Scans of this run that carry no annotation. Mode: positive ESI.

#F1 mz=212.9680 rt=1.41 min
168.0690:100 97.9694:33 127.9957:33 181.0783:30 196.9785:30 196.0605:28 138.9663:27 142.0663:26 144.0779:25 174.9840:25 197.0737:24 211.0860:23 119.0584:23 136.9140:23 97.0261:22 123.9659:22 192.9435:22 194.9057:22

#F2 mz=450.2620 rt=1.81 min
330.2129:100 343.9541:55 330.3783:50 227.1395:48 215.0623:45 175.1179:43 112.0817:41 323.2293:40 220.9689:38 229.1165:38 414.8505:38 114.0945:37 307.1082:37 173.1377:36 346.8392:36 183.0921:35 308.1135:35 199.1236:34

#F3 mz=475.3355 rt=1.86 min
249.1613:100 311.8980:29 397.8435:25 312.1652:23 129.0989:22 265.0252:22 319.8780:22 338.4177:22 217.0692:21 303.1414:19 213.0618:18 328.8894:18 136.0835:17 334.8828:17 86.9582:16 255.0699:15 335.1888:15 473.3268:15

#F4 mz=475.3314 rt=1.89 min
249.1575:100 250.1604:62 268.9177:35 338.8900:34 316.9799:33 283.9024:32 285.8979:32 210.1059:29 154.1672:28 175.8640:28 250.8566:25 343.3820:24 273.1674:24 331.2143:24 370.1736:24 229.1254:23 130.9530:23 154.0881:22

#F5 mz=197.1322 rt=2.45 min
138.9541:100 156.9600:79 116.9305:70 157.9615:65 113.0341:50 174.9737:50 95.0521:48 91.0589:47 140.9628:47 137.0722:46 116.9761:42 147.0432:42 134.9484:41 96.8986:40 106.9851:39 139.1210:37 128.9589:35 158.9661:33

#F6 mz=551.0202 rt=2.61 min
117.9592:100 373.3974:48 419.8026:47 445.7768:46 456.2972:46 442.5219:45 119.9517:42 432.3694:41 531.4145:41 345.3249:40 187.1131:39 74.0745:33 356.1901:33 166.9482:31 280.9425:30 426.0156:30 329.1386:29 433.9558:29

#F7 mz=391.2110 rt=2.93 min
230.1409:100 194.9667:42 389.2223:40 213.1318:35 313.2143:33 159.1343:32 317.0831:32 173.0698:31 348.8923:31 271.1322:30 389.2537:30 255.0352:28 259.1230:27 173.9638:27 212.1305:27 307.1660:27 115.9988:26 255.8655:25

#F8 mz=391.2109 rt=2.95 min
230.1397:100 332.3600:40 231.1420:37 148.1190:36 350.0903:33 181.9708:33 203.0578:32 159.1216:31 178.0854:29 245.8884:29 292.8996:29 164.1004:28 170.9943:28 184.0845:28 185.1283:28 217.0281:28 333.2168:28 262.0721:27

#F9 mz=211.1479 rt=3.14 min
168.0673:100 196.0593:91 183.0920:66 154.0772:55 125.9904:39 148.9461:37 107.0962:36 110.9782:36 93.1312:35 65.0829:33 93.0428:33 122.9727:33 154.1327:32 155.1573:32 67.9624:32 132.0554:32 184.0062:31 169.0739:30

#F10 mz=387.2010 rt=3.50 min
306.1640:100 110.0702:97 215.1351:91 272.1604:87 200.0684:67 271.1603:64 363.2414:64 211.1765:62 287.9377:59 357.1600:58 245.1089:55 194.1781:54 249.1087:54 286.1625:53 143.1165:50 316.6578:50 185.1649:47 285.0582:47

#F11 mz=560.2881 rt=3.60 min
245.1113:100 169.1026:40 557.3167:35 316.1618:33 246.1200:26 484.1621:25 404.0303:24 351.0968:23 558.0769:23 499.4864:23 483.2604:22 536.9860:22 330.2993:21 513.8171:21 518.1708:21 528.6707:21 99.0419:21 369.8069:21

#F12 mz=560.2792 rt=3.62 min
245.1147:100 169.1023:23 560.2818:15 377.2033:15 182.0946:14 330.0170:14 535.2898:14 215.1472:14 336.1446:14 480.4728:14 268.1354:14 140.0687:13 246.1166:13 505.0259:13 147.0762:13 315.1723:13 387.0619:13 351.1787:13

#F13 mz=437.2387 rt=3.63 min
370.0939:100 437.2345:99 323.1228:64 325.2187:59 306.9447:50 317.1435:49 401.7291:48 156.0736:47 172.1181:47 211.1519:47 324.9890:46 150.1267:45 355.6573:45 373.1440:45 382.0973:45 165.0968:45 315.0522:45 364.6579:45

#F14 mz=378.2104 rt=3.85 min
263.1376:100 229.1511:48 361.7935:42 370.1775:39 279.0275:39 176.1134:38 230.1558:38 262.1526:34 177.0828:34 236.1507:33 290.1063:33 363.1121:33 308.1203:32 116.0694:31 115.0531:31 305.9895:31 225.1033:30 346.1463:30

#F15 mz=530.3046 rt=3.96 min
229.1555:100 217.1305:59 155.0824:58 383.2274:53 120.0771:46 128.1082:43 245.1323:34 350.1796:32 384.1344:31 199.2135:29 228.1385:29 185.0932:28 319.1027:27 408.0281:27 297.1524:26 365.0264:26 151.0865:26 169.1335:26

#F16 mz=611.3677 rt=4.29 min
609.3431:100 159.9638:36 323.1400:35 264.1469:35 200.1388:33 394.0074:33 404.7301:33 326.2205:32 389.7366:30 448.0237:30 475.7898:30 567.2916:30 438.7245:29 518.2516:29 463.9991:28 203.0636:28 389.9409:28 396.1594:28

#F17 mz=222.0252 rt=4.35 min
176.0154:100 133.0524:46 134.0616:46 121.0084:42 132.0443:39 164.9715:38 136.0071:32 145.0454:30 170.9633:28 128.0429:26 104.0474:25 125.0073:25 135.0849:25 112.0208:23 204.0258:23 123.0214:22 130.0506:22 178.0349:22

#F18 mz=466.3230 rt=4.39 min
227.1444:100 412.2945:90 158.0803:87 229.1590:69 209.1315:64 337.2580:60 413.2988:55 289.1044:53 352.1717:50 265.0873:47 317.1046:46 320.2454:46 286.1139:45 403.0228:45 210.1315:45 246.1323:44 355.1735:43 116.0289:42

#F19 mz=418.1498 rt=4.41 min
286.0644:100 400.1329:64 289.0114:60 354.1255:55 259.0613:36 321.0035:29 287.0639:28 307.0244:27 401.1335:26 154.9494:23 227.1839:21 305.0682:21 380.9390:21 242.2726:21 280.2262:21 239.2247:20 110.0724:20 290.0120:20

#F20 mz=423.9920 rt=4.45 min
333.9914:100 301.0110:56 264.1418:32 289.0072:31 211.1490:30 177.1096:30 403.1424:30 331.1981:29 418.2491:29 383.3275:29 362.0970:26 192.0817:25 327.2784:24 345.1699:24 284.0605:23 348.1455:23 84.9545:22 262.0628:22

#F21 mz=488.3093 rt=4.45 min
433.9397:100 310.1154:88 396.2152:82 410.8474:82 396.1064:81 225.0827:79 287.0335:79 218.0705:75 246.0572:75 214.0160:74 337.1123:74 155.0757:72 298.1449:69 383.8304:69 303.1695:68 355.0795:68 413.2755:68 470.2797:68

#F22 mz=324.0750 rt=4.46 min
146.0280:100 171.0544:66 275.0659:63 309.0858:61 185.1691:60 226.0243:60 145.9928:59 184.0253:59 61.9317:57 187.0752:57 281.9578:57 160.0697:54 237.1113:54 160.0495:53 213.0681:53 316.9379:53 243.0910:52 193.0622:51

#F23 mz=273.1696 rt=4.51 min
175.0681:100 173.9636:72 236.1407:68 152.0371:63 163.0687:61 218.0292:61 97.9968:60 147.0527:59 166.0545:57 172.0813:57 190.0869:57 226.0959:57 133.9744:54 229.9779:54 265.0916:54 108.0872:53 182.9872:53 208.0657:53

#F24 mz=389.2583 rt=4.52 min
387.2405:100 256.0606:83 270.0734:70 256.0528:54 243.0723:50 162.0575:49 120.0833:47 234.7696:47 190.0294:46 250.8380:45 258.0626:42 371.0554:41 112.1155:40 134.0562:40 149.0293:40 203.0863:40 217.1016:40 195.0222:39

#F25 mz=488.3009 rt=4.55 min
488.2995:100 246.0320:29 253.0777:25 470.2782:25 277.0630:24 362.0853:23 388.1038:22 282.0679:21 428.8631:21 256.0691:21 394.8073:21 452.3308:21 229.1647:20 320.1772:20 405.1466:20 115.0532:19 333.0571:19 185.1338:19

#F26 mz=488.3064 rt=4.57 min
391.2155:100 377.0525:75 413.2729:75 360.1755:70 211.0848:66 282.9659:66 440.2142:66 265.9855:65 289.1786:64 147.0649:63 271.1519:63 365.8407:61 317.1965:60 407.1483:60 352.1004:59 128.1043:58 136.0558:58 374.9646:55

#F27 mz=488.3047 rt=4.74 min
488.3052:100 413.2523:19 321.0061:18 291.1059:16 407.7144:15 471.2623:13 414.2791:13 283.2724:12 362.9795:12 451.0702:12 288.7994:12 336.9585:12 203.1401:12 211.1835:12 312.3446:12 255.8047:11 352.1412:11 368.9839:11

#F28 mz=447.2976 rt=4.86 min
445.2738:100 277.1758:28 342.2365:28 334.0823:27 359.1036:27 275.2177:26 273.0560:26 319.2486:25 120.0789:24 193.0676:24 157.0498:24 325.2041:24 143.1189:23 265.1130:23 134.0252:22 137.0535:22 154.0339:22 203.1742:22

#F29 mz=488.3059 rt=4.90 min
217.1326:100 401.1706:88 179.0262:83 422.1673:83 128.0586:80 472.3233:80 132.1013:75 189.0512:75 276.1529:75 283.0646:75 298.0658:75 174.0451:72 287.1818:72 355.9801:70 412.8506:70 205.0424:69 260.2102:69 262.1529:69

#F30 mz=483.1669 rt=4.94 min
325.0681:100 326.0658:24 298.0001:20 146.0281:17 291.1649:16 183.0301:16 206.0331:16 327.7894:16 256.0720:15 405.8636:15 128.0527:14 129.0604:14 152.0566:14 172.0426:14 174.0423:14 196.1994:14 419.2438:14 116.0651:14

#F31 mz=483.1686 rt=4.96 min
325.0679:100 172.0461:63 146.0255:50 128.0532:40 206.0284:40 437.0624:34 327.0836:33 320.3338:32 259.9563:32 277.1490:32 323.0789:32 216.0821:31 361.3962:31 157.1095:30 262.1945:30 311.0935:29 279.9670:29 163.0545:28

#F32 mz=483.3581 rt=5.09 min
412.2841:100 337.2523:89 158.0827:42 413.2791:34 319.2470:32 213.1635:31 227.1420:29 215.1810:26 281.1941:23 413.3136:22 143.0879:21 400.7838:21 430.3002:21 111.0516:19 136.0766:17 332.2403:17 249.1826:17 322.1282:17

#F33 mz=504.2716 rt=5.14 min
471.3113:100 68.0625:97 124.0787:94 260.0462:91 344.1793:91 178.0403:86 469.5673:83 260.1609:82 281.1426:80 305.1059:80 320.0596:80 353.9549:78 364.3800:78 293.1517:75 301.1695:75 110.9719:74 226.1168:74 309.1589:74

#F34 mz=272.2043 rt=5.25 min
272.2014:100 175.0624:64 159.0667:58 237.0939:51 172.0785:49 183.0681:47 173.0718:43 204.1140:40 127.0738:40 98.9783:39 178.0507:38 119.0422:37 239.0548:37 183.9250:36 243.0284:36 202.0418:35 258.0855:35 105.0031:34

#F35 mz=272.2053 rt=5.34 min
272.2024:100 159.0673:58 186.0905:24 44.9378:20 216.9402:19 200.0627:19 117.0600:18 162.0561:17 97.9948:17 120.9966:16 96.8612:16 152.9760:16 160.0718:16 183.0975:16 78.9750:15 173.0853:15 79.9240:15 179.0002:14

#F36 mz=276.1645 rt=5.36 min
178.0500:100 175.0645:95 132.0449:89 202.0867:63 234.9562:57 146.0595:51 174.0581:49 176.0710:48 274.2092:46 111.0307:43 69.9173:38 234.9400:38 118.0613:36 129.0740:36 198.9333:35 66.0514:34 148.0657:34 127.0829:33

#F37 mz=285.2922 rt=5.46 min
198.0923:100 240.2288:92 175.0662:71 159.0664:69 93.0428:44 215.0592:44 126.9886:43 126.9662:42 172.0712:42 98.9605:42 149.0578:41 149.0991:41 183.1782:41 121.0600:39 213.1181:39 159.1290:38 107.0447:38 130.0685:38

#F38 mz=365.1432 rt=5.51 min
349.0629:100 350.0682:28 137.0090:27 209.0886:26 236.0088:25 320.1304:25 293.0287:24 164.9225:24 286.8541:23 79.9684:22 163.1484:22 209.1260:21 178.0374:21 219.0527:21 307.0467:21 197.0867:20 254.2533:20 217.1305:20

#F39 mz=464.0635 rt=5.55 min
464.0571:100 345.1747:14 235.1444:12 219.9876:11 165.0939:11 307.8372:11 193.0894:11 210.1058:11 314.1372:11 339.1390:11 447.3030:11 139.1137:10 203.0236:10 350.8684:10 371.9715:10 225.1659:10 305.0848:10 330.1831:10

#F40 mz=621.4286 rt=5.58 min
621.4216:100 347.2202:27 236.1005:22 429.1221:20 337.1064:19 265.0963:19 446.1671:19 231.9537:17 313.1080:16 205.0847:16 360.3070:16 281.0889:16 518.9216:16 206.8213:15 419.1172:15 492.2963:15 502.7061:15 349.6541:15

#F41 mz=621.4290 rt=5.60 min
621.4205:100 441.6761:12 353.2696:10 150.8344:9 500.0189:9 560.3391:9 159.0762:8 439.4954:8 550.2977:8 430.0957:8 435.1377:8 531.0148:8 547.8540:8 618.8936:8 298.1442:8 561.2653:8 609.3647:8 157.1991:8

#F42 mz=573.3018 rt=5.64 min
298.1402:100 299.1493:48 186.1966:26 277.1761:25 370.1313:24 443.0576:24 185.1606:23 167.1049:23 233.0676:23 424.0661:22 443.3257:22 120.0831:21 199.1543:21 437.1496:21 271.9976:21 350.1493:21 183.1135:20 219.2178:20

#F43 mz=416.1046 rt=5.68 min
289.0028:100 212.0950:70 321.0088:54 361.9754:43 254.1077:42 311.1288:39 237.0192:38 314.0494:37 287.0872:36 305.8922:36 180.0643:35 182.0568:35 347.1729:35 266.1086:35 243.0318:34 307.0172:34 173.1194:33 227.1835:33

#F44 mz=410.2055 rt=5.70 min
276.1605:100 277.1642:40 191.0583:33 175.0627:31 274.1436:24 246.1560:21 278.1637:19 107.0735:19 107.0488:17 150.0728:16 231.1231:16 137.0977:15 185.0145:15 407.3566:15 120.0482:14 178.0853:14 121.9881:14 275.2041:14

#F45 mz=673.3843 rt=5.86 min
527.3093:100 547.0342:65 493.4052:62 368.9489:59 341.1320:58 465.4827:56 419.1823:54 500.2591:54 115.0786:49 445.9400:49 504.2332:49 308.0536:48 584.8257:48 617.1469:47 109.0700:46 343.0462:46 516.7837:46 381.2673:45

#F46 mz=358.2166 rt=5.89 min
260.1653:100 261.9785:46 261.1706:42 153.1384:39 171.1425:37 150.0898:32 160.0442:32 240.0652:32 262.1590:32 253.0205:31 283.1115:31 112.0564:30 144.0608:29 154.0535:29 204.0799:29 219.0558:29 356.1823:29 249.0535:28

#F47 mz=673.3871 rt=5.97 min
381.2639:100 315.1114:86 381.2922:70 114.0987:66 343.2457:65 442.5176:63 277.1457:59 391.2426:58 406.1686:58 442.8442:57 95.0908:55 261.9851:55 400.9629:55 497.8854:52 415.1828:50 400.2499:49 106.9644:48 251.0837:48

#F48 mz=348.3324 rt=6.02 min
219.1756:100 220.1784:21 203.1443:15 146.0720:7 46.9586:7 204.1495:7 67.0222:6 326.8819:6 235.0834:6 293.1481:6 175.8138:6 239.1656:5 105.0729:5 233.0980:5 121.0994:5 177.0775:5 311.9225:5 130.1604:5

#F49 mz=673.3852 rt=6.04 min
673.3798:100 381.2667:39 315.1058:30 123.0345:18 382.2742:17 134.0919:16 249.1920:16 325.0532:16 377.2415:16 405.1906:16 484.7878:15 531.9422:15 353.0830:15 527.3223:15 588.0896:14 334.1258:14 526.2107:14 490.8672:14

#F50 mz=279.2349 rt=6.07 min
176.0667:100 175.0620:92 189.0738:78 188.0732:66 149.0242:63 147.0632:57 112.0163:33 157.1069:31 114.9528:26 180.9455:25 207.1822:25 178.0508:25 66.0611:24 165.9005:24 115.0211:23 203.0914:23 156.8601:23 173.1271:23

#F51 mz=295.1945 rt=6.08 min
172.0758:100 159.0659:59 173.0835:35 100.0226:27 203.8753:27 242.8952:26 120.0473:23 211.1024:23 107.0859:22 131.0806:22 160.0800:22 200.1142:22 135.1166:22 203.0889:21 109.1013:21 110.0430:21 101.9486:20 123.0874:19

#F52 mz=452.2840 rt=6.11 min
311.2559:100 291.1646:45 115.0423:43 177.0985:43 270.9153:41 327.0327:41 131.0075:41 223.1068:40 401.0779:40 251.0171:39 419.1755:38 433.1967:38 313.0744:38 280.2635:37 405.0417:37 386.1920:36 97.1022:35 151.1131:35

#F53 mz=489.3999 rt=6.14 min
405.3525:100 310.3049:91 406.3528:44 480.3180:39 109.1135:39 345.2239:36 289.1097:36 186.0957:34 439.0022:33 219.0876:32 308.2906:32 61.0123:31 82.9772:31 288.1938:31 384.1641:30 149.0258:30 162.0847:30 163.1379:30

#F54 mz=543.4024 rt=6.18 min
272.2014:100 270.1839:17 273.2038:15 288.2023:8 271.1857:7 328.1678:5 348.1003:4 172.9700:4 339.9680:4 431.8808:4 373.1740:4 315.9354:3 340.3828:3 65.0395:3 473.9070:3 341.2097:3 123.0852:3 272.2898:3

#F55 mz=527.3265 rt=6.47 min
211.1297:100 260.1651:64 381.2492:59 261.1722:51 382.2596:48 245.1178:36 286.1702:34 210.9084:31 310.0724:31 103.9314:30 217.1422:30 354.7973:30 288.1938:29 304.0932:29 437.3240:28 396.0279:27 239.2085:27 251.2000:27

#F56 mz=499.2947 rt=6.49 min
353.2291:100 499.2886:84 357.1921:59 183.0987:43 184.0727:37 329.1586:30 211.1328:30 354.2300:23 330.1558:17 169.0476:15 358.1893:13 271.8726:11 384.1518:11 330.0775:11 76.9731:10 125.0025:10 197.0056:10 225.1090:10

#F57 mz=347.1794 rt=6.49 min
233.0285:100 235.9047:100 345.1892:100 156.0408:90 227.0575:89 289.1572:89 194.1666:87 59.9614:85 105.0136:84 221.0328:84 205.9977:82 310.9211:81 272.1483:79 309.1339:77 203.0206:76 211.0992:76 226.1074:74 294.0549:74

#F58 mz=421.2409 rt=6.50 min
321.1471:100 382.0104:79 146.9871:72 221.0514:61 384.0068:61 283.0710:52 406.2201:44 133.0474:43 213.0818:43 382.9931:43 304.1015:42 375.2296:42 147.0694:41 199.0249:41 322.2367:41 203.0092:39 307.9767:39 348.1594:39

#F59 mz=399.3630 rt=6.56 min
296.2951:100 297.3005:40 283.2680:36 74.8990:16 92.9699:13 120.0461:13 290.9647:13 300.1963:13 98.1111:12 201.0943:12 338.2713:12 236.2079:12 235.0012:11 284.0736:11 192.1284:11 187.0750:11 194.1115:11 216.8083:11

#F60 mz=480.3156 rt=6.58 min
339.2912:100 340.2899:43 149.1356:34 201.0830:32 387.1514:31 183.0274:30 201.9871:30 325.0566:29 401.4373:29 452.8133:29 211.0822:27 129.0831:27 160.9671:27 399.2590:27 97.1003:26 197.0479:26 273.2103:26 124.9938:25

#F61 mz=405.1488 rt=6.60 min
281.0528:100 183.0522:39 237.0620:36 264.0482:28 283.2681:28 163.1156:26 241.0585:24 193.1090:17 84.8847:16 205.0508:16 167.1771:16 107.0468:16 132.0783:16 284.2145:16 311.1182:16 237.1509:15 194.0033:15 289.1339:15

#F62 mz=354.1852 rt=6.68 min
227.0941:100 153.1248:68 203.0918:55 187.0504:47 98.9665:38 205.0330:38 185.0110:37 255.0889:36 55.9216:36 179.0455:35 194.9053:35 162.9656:34 228.0984:34 156.9847:33 201.0079:33 229.1375:33 171.0515:32 336.0565:32

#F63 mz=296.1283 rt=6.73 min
184.0767:100 185.0821:52 159.0691:43 97.9912:32 49.0240:29 105.0689:28 237.1081:25 123.0765:24 199.0944:24 163.0851:23 102.0834:22 115.9044:22 145.0755:21 158.0665:21 230.0212:21 161.1269:20 213.0793:20 226.0420:20

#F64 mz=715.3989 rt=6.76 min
381.2628:100 357.1185:87 437.1978:84 172.0604:70 437.0625:67 465.2944:67 699.1436:67 175.1257:61 211.1400:60 335.1289:60 303.1206:59 341.1618:59 404.2735:57 319.2447:56 376.3142:56 532.6906:56 580.1096:56 274.1355:55

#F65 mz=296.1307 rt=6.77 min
184.0786:100 172.0801:50 185.0864:43 186.0913:39 214.9512:37 97.1062:30 149.1379:29 133.1026:28 145.8964:28 231.0937:27 103.9477:25 216.8403:25 173.0799:25 138.0664:24 158.8780:24 240.1391:24 254.0789:24 258.2806:24

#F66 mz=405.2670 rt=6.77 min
405.2611:100 123.0796:28 198.9380:28 237.1078:27 256.9612:27 246.1223:27 344.0850:25 169.0193:24 280.0122:24 283.2621:24 305.0917:24 308.0049:24 89.0248:23 125.0248:23 369.1900:23 236.1403:23 403.2680:23 107.0508:22

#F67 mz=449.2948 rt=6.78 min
449.2891:100 447.2820:65 304.1885:35 359.2161:34 365.1526:34 236.0945:30 275.1346:30 245.1210:30 177.0468:29 170.9889:28 193.0894:28 174.9887:28 181.1232:27 428.9779:27 135.1193:25 283.0745:25 340.2211:25 385.3088:24

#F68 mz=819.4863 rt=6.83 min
421.2347:100 422.2395:32 653.1989:28 399.1717:27 392.1133:26 528.3069:24 295.2273:23 363.3070:23 650.2216:23 129.0469:22 280.2191:22 528.6836:21 541.1764:21 396.2663:20 171.1479:20 360.3302:20 485.2700:19 642.3589:19

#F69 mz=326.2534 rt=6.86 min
326.2511:100 172.0774:43 198.0895:27 185.0852:18 184.0775:14 160.0664:13 324.2256:12 138.9099:11 139.1140:11 290.9039:10 173.0846:10 214.8845:10 260.1524:10 179.0351:10 137.1328:9 174.0924:9 189.0430:9 161.0759:9

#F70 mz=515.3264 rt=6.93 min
513.3522:100 149.1282:81 353.2626:78 419.2967:67 475.3377:66 291.2089:63 473.2635:62 185.1537:60 151.1425:59 188.0670:58 213.0064:57 278.0475:57 512.8282:57 183.9979:56 433.1349:56 435.5240:56 455.3152:56 165.1246:55

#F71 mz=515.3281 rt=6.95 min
475.2724:100 375.3145:74 513.2907:71 433.9510:69 230.0329:66 185.0441:64 198.1527:61 128.0764:60 291.2189:60 331.1632:60 341.6615:60 180.0533:59 275.1510:59 189.0097:58 429.2746:56 221.0425:55 320.2550:55 302.1508:54

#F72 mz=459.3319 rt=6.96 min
459.3349:100 235.1342:94 196.1212:59 193.9947:55 196.0487:53 181.0589:51 79.9328:49 131.0690:48 156.8898:48 231.0845:48 211.9387:46 255.1872:46 366.1787:46 164.1082:45 261.9719:45 274.0396:45 195.1190:44 255.0187:44

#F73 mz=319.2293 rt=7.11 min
134.0641:100 153.0349:74 211.1110:74 207.1421:71 287.1949:68 187.0422:67 249.0536:67 154.9673:64 110.9803:61 171.0332:61 209.0859:61 250.2359:61 109.1033:58 188.0916:58 195.0719:58 218.0025:58 264.0863:58 303.1516:58

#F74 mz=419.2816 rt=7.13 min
309.2250:100 217.1246:97 155.0757:95 137.0975:89 156.9556:86 282.0941:86 228.0900:84 304.1919:81 145.0561:80 295.6750:80 173.9030:78 156.0856:77 209.0777:77 221.1499:77 227.1013:77 305.1949:75 145.1024:73 197.0141:73

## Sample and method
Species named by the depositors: Bacteria
MS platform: maXis
Run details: health: cystic fibrosis; medium: ISP2; method: maXis LC-MS/MS; material: bacterial culture
Project: CF sputum bacterial isolates
